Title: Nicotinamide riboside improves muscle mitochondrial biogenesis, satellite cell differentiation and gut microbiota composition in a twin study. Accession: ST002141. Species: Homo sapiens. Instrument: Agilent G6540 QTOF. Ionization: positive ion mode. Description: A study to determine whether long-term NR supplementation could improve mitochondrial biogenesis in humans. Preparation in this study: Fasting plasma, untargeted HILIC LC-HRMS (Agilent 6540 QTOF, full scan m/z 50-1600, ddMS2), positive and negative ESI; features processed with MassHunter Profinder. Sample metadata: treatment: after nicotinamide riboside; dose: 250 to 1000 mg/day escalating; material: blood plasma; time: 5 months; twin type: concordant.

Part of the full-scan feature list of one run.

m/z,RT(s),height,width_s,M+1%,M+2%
143.118,236,1.0e3,40,-,-
309.300,236,4.4e2,5,-,-
439.382,236,1.5e3,49,-,-
200.130,236,7.4e2,9,-,-
226.178,236,7.2e2,9,-,-
272.232,236,7.1e2,7,-,-
133.077,236,5.5e2,11,-,-
109.076,236,5.0e2,9,-,-
142.097,236,4.3e2,8,-,-
222.113,236,4.1e2,13,-,-
312.161,236,3.8e2,13,-,-
322.288,237,9.7e2,6,-,-
289.293,237,6.1e2,6,-,-
153.138,237,6.1e2,14,-,-
114.090,237,4.4e2,7,-,-
267.207,237,4.1e2,7,-,-
300.202,238,5.7e2,5,-,-
708.495,238,5.1e2,24,-,-
350.112,238,4.3e2,4,-,-
172.098,238,4.2e2,5,-,-
295.209,238,4.0e2,4,-,-
244.263,238,3.8e2,6,-,-
244.191,238,1.3e3,9,-,-
114.059,238,8.3e2,7,-,-
199.129,238,8.1e2,9,-,-
513.419,238,7.5e2,24,-,-
644.493,238,6.8e2,29,-,-
213.196,238,5.6e2,22,-,-
141.065,238,4.5e2,3,-,-
227.173,239,1.4e3,6,-,-
428.337,239,9.0e2,23,-,-
276.195,239,8.8e2,18,-,-
672.527,239,4.5e2,18,-,-
364.305,239,4.0e2,6,-,-
440.382,239,3.9e2,4,-,-
614.483,239,1.6e3,60,-,-
440.374,239,4.7e2,4,-,-
356.075,239,4.4e2,10,-,-
122.054,240,8.0e2,24,-,-
217.118,240,4.9e2,6,-,-
319.282,240,4.3e2,16,-,-
688.515,240,3.9e2,5,-,-
141.103,240,3.8e2,7,-,-
385.354,240,3.7e2,4,-,-
266.222,241,1.1e3,11,-,-
409.368,241,6.1e2,8,-,-
280.237,241,3.8e2,10,-,-
195.184,241,6.3e2,7,-,-
155.117,241,5.4e2,32,-,-
484.406,241,4.0e2,5,-,-
80.947,242,6.9e2,8,-,-
285.296,242,5.9e2,5,-,-
527.434,243,1.2e3,54,-,-
378.332,243,5.4e2,6,-,-
171.148,243,5.1e2,16,-,-
615.486,243,8.1e2,10,-,-
257.147,244,1.2e3,4,-,-
273.122,244,7.7e2,3,-,-
378.324,244,6.4e2,6,-,-
158.040,244,6.6e2,5,-,-
204.168,244,5.3e2,2,-,-
145.984,244,4.1e2,10,-,-
226.159,245,1.2e3,7,-,-
185.163,245,4.0e2,4,-,-
199.129,246,7.9e2,7,-,-
114.065,246,6.8e2,4,-,-
174.125,246,5.4e2,7,-,-
251.183,246,5.0e2,19,-,-
242.223,246,9.2e2,9,-,-
496.340,246,5.8e2,10,-,-
98.919,246,3.8e2,18,-,-
223.217,247,4.8e2,21,-,-
152.070,248,8.8e2,6,-,-
109.076,248,6.2e2,3,-,-
203.063,248,5.9e2,12,-,-
111.091,248,5.7e2,13,-,-
226.185,248,5.7e2,4,-,-
262.254,248,4.9e2,14,-,-
365.343,248,4.9e2,12,-,-
238.190,248,3.8e2,9,-,-
165.111,248,3.7e2,5,-,-
146.092,249,8.5e2,5,-,-
688.519,249,4.0e2,11,-,-
422.346,249,3.8e2,12,-,-
158.153,250,7.1e2,7,-,-
188.130,250,4.5e2,4,-,-
538.533,250,4.5e2,6,-,-
105.954,250,1.2e3,13,-,-
679.511,250,8.5e2,11,49,-
382.377,250,5.0e2,6,-,-
223.152,250,3.9e2,9,-,-
708.492,250,3.8e2,12,-,-
139.123,251,1.5e3,25,-,-
644.494,251,6.6e2,29,-,-
237.232,251,6.6e2,10,-,-
351.330,251,6.3e2,22,-,-
272.231,251,6.0e2,2,-,-
175.143,251,5.6e2,8,-,-
453.348,251,4.8e2,24,-,-
133.076,251,4.1e2,8,-,-
199.181,251,4.0e2,7,-,-
325.203,252,3.9e2,10,-,-
84.081,252,2.1e3,4,-,-
193.141,252,6.9e2,7,-,-
170.129,252,5.8e2,16,-,-
285.295,252,4.2e2,9,-,-
206.191,252,4.0e2,6,-,-
103.054,253,9.5e2,4,-,-
829.535,253,7.3e2,3,-,-
251.186,253,5.6e2,10,-,-
363.310,253,5.2e2,31,-,-
198.158,253,4.4e2,10,-,-
226.024,253,4.3e2,3,-,-
153.102,253,4.0e2,16,-,-
446.139,253,4.0e2,6,-,-
406.198,253,3.7e2,6,-,-
126.066,254,8.1e2,3,-,-
385.347,254,4.8e2,5,-,-
169.131,254,4.8e2,10,-,-
258.109,254,2.0e3,4,-,-
336.311,254,8.8e2,7,-,-
210.050,254,8.2e2,4,-,-
333.299,254,7.1e2,14,-,-
174.123,254,5.9e2,20,-,-
234.221,254,4.6e2,10,-,-
435.177,254,4.5e2,9,-,-
114.064,255,8.9e2,4,-,-
199.128,255,6.1e2,6,-,-
222.111,255,5.1e2,16,-,-
402.097,255,5.0e2,9,-,-
288.253,255,4.7e2,6,-,-
386.121,255,4.1e2,9,-,-
227.175,255,9.6e2,10,-,-
391.346,255,4.6e2,5,-,-
172.103,255,4.1e2,4,-,-
312.234,255,3.7e2,5,-,-
168.123,256,1.1e3,4,-,-
336.315,256,8.8e2,32,-,-
156.113,256,6.5e2,10,-,-
211.144,256,5.5e2,13,-,-
209.138,256,4.8e2,15,-,-
210.160,257,6.3e2,30,-,-
454.374,257,4.7e2,8,-,-
237.168,257,4.1e2,5,-,-
498.398,257,4.1e2,16,-,-
325.200,257,3.9e2,5,-,-
228.196,257,2.1e3,17,-,-
193.142,257,6.8e2,13,-,-
378.323,257,6.8e2,4,-,-
688.516,257,4.9e2,5,-,-
374.229,257,4.1e2,4,-,-
469.436,258,8.3e2,4,-,-
394.164,258,7.6e2,7,-,-
495.237,258,6.8e2,4,-,-
758.571,258,4.5e2,4,-,-
145.097,258,4.5e2,7,-,-
243.207,258,4.2e2,12,-,-
424.202,258,3.8e2,3,-,-
337.143,258,1.7e3,12,28,-
172.098,258,1.2e3,6,-,-
447.203,258,7.8e2,2,-,-
381.341,258,6.0e2,20,-,-
139.050,258,5.2e2,8,-,-
496.339,258,4.9e2,5,-,-
435.181,258,3.9e2,4,-,-
212.145,259,1.1e3,13,-,-
794.548,259,9.2e2,4,54,-
312.156,259,7.6e2,9,-,-
364.144,259,5.8e2,9,-,-
154.096,259,3.7e2,6,-,-
129.103,260,9.9e2,21,-,-
316.321,260,8.8e2,15,-,-
408.179,260,6.9e2,12,-,-
541.452,260,5.3e2,9,-,-
281.112,260,4.4e2,4,-,-
130.065,260,1.9e3,4,-,-
375.097,260,1.5e3,4,-,-
180.050,260,6.7e2,11,-,-
475.132,260,6.5e2,4,-,-
157.169,260,5.8e2,7,-,-
199.132,260,5.5e2,15,-,-
114.091,260,4.3e2,12,-,-
119.068,260,4.2e2,3,-,-
598.256,260,4.0e2,4,-,-
118.065,261,2.1e3,4,-,-
170.060,261,1.8e3,4,-,-
117.058,261,1.7e3,3,-,-
115.055,261,1.6e3,4,-,-
142.065,261,1.6e3,4,-,-
249.135,261,1.4e3,4,-,-
218.093,261,1.2e3,4,-,-
157.076,261,1.2e3,3,-,-
688.169,261,1.0e3,2,-,-
541.232,261,7.7e2,3,-,-
446.136,261,7.5e2,4,-,-
432.119,261,6.7e2,6,-,-
520.057,261,5.7e2,4,-,-
351.326,261,4.7e2,5,-,-
430.161,261,4.5e2,23,-,-
223.216,261,4.0e2,12,-,-
